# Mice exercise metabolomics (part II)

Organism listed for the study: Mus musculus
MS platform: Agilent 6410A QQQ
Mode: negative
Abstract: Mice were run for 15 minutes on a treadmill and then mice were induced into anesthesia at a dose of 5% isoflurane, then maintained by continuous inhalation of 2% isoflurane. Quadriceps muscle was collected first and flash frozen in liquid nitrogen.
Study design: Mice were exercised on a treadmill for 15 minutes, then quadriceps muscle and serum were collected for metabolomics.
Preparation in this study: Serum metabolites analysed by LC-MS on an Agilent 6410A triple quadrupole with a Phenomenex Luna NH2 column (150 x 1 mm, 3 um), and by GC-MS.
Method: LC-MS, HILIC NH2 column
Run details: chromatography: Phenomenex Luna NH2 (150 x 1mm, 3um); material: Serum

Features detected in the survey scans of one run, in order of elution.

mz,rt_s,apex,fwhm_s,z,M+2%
555.273,251,2.7e3,20,1,-
212.066,251,2.2e3,40,-,-
379.090,251,9.7e2,11,-,-
187.008,252,3.1e3,12,-,-
395.291,252,2.5e3,20,1,-
295.229,252,1.1e3,34,-,-
557.287,252,1.1e3,17,1,-
511.300,255,1.1e3,10,-,-
146.003,256,9.6e2,22,-,-
510.291,257,1.3e3,18,-,-
356.150,257,8.3e2,34,-,-
132.069,258,1.1e3,21,-,-
319.228,259,2.9e3,16,1,-
195.139,259,1.9e3,16,-,-
399.115,259,1.3e3,42,-,-
225.186,260,2.7e3,17,-,-
357.060,260,8.1e2,24,-,-
240.131,261,1.1e3,17,-,-
145.998,261,9.4e2,12,-,-
428.183,263,9.4e2,9,-,-
226.187,263,8.8e2,12,-,-
507.273,264,2.2e3,20,1,-
317.218,264,9.5e2,6,-,-
483.273,265,2.2e3,24,1,-
879.343,266,1.0e3,53,-,-
762.509,267,1.4e3,78,-,-
235.180,267,1.1e3,17,-,-
299.257,268,1.5e3,25,-,-
203.995,268,1.4e3,95,-,-
114.031,268,1.2e3,36,-,-
239.075,268,1.1e3,8,-,-
146.083,269,8.8e2,17,-,-
213.186,270,3.6e3,19,-,-
790.540,270,2.6e3,78,-,-
284.116,270,2.2e3,67,-,-
321.044,271,1.8e3,11,-,-
317.213,272,8.2e2,14,-,-
341.100,273,8.2e2,15,-,-
228.079,274,1.3e3,14,-,-
1085.024,274,9.0e2,39,-,-
